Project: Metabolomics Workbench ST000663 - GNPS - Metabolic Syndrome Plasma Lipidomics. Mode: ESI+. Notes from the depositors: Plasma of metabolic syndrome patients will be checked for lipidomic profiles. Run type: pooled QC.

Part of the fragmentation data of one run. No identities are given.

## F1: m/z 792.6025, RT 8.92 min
strong (>30%): 792.5940
medium (5-30%): 88.1129 184.0703 672.6110 732.6310
weak (<5%): 88.1217 432.3550 672.6399 732.5940 732.6492

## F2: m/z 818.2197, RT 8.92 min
strong (>30%): 818.2187
medium (5-30%): 184.0751 221.0830 281.0645 341.0236 355.0663 355.0829 401.0062 429.0847 748.5276
weak (<5%): 299.0658 503.0971

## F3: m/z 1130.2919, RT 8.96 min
strong (>30%): 1130.2915
medium (5-30%): 355.0699 371.1011 429.0885 445.1194
weak (<5%): 223.0629 266.9983 281.0507 297.0817 299.0613 341.0173 359.0264 415.0359 503.1081 519.1379 593.1547 1126.6516

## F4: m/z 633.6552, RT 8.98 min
strong (>30%): 264.2684 265.2716 615.6295
medium (5-30%): 252.2678 253.2723 282.2799 283.2795 603.6265
weak (<5%): 368.3809 631.6293

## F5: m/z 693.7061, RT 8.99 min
strong (>30%): 223.0645 281.0481 341.0174 355.0769 371.0996 493.3981 577.4676 633.5223
medium (5-30%): 225.0454 257.1225 281.0659 297.0863 355.0620 445.1122 549.4576 596.5472 605.5345 658.5752 658.5986 658.6204 675.5885 693.7100

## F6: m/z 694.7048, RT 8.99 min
strong (>30%): 579.5330
medium (5-30%): 659.5942
weak (<5%): 339.2920 395.3490 677.6187

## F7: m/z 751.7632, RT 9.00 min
strong (>30%): 102.1285 710.3812 751.7670
medium (5-30%): 88.1131
weak (<5%): 89.1176 361.2827 432.3405 450.3571 614.6398 632.6227 632.6467 640.5707 646.6370 650.6257 664.6629 709.3619 709.3893 710.8005

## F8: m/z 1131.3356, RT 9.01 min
strong (>30%): 355.0703 356.0713 371.1020 372.1030 429.0893 430.0897 445.1210 446.1212
medium (5-30%): 266.9988 281.0518 282.0519 297.0834 299.0633 341.0181 342.0192 503.1069 504.1085 519.1380 520.1415
weak (<5%): 223.0639 359.0287 1127.6571

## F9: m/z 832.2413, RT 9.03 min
strong (>30%): 355.0692 832.2359
medium (5-30%): 221.0836 281.0505 341.0172 415.0353 429.0871 503.1060
weak (<5%): 147.0648 207.0310 239.0944 266.9984 285.0083 295.1023 299.0610 326.9646 359.0277 400.9831 489.0536 577.1237 815.2076 829.5601

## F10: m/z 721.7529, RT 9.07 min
strong (>30%): 88.1129 721.7510
medium (5-30%): 369.3500 370.3546 634.6447 686.6139
weak (<5%): 59.0627 278.2850 313.1432 317.2185 337.2751 341.2121 397.2814 421.3608 423.3789 576.4908 580.5377 653.6789 703.5458 703.5696 704.5601 704.5841

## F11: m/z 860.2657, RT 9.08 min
strong (>30%): 860.2670
medium (5-30%): 184.0734
weak (<5%): 88.1104 185.0721 549.4822 573.4704 758.5885 843.6949

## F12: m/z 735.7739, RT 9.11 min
strong (>30%): 576.5047
medium (5-30%): 436.3497 437.3589 438.3677 461.3576 462.3660 464.3895 548.4683 575.5085 718.6195 735.7665
weak (<5%): 88.1133 102.1269 184.0694 339.2899 349.2107 367.2216 461.3787 463.3751 575.4753 648.6449
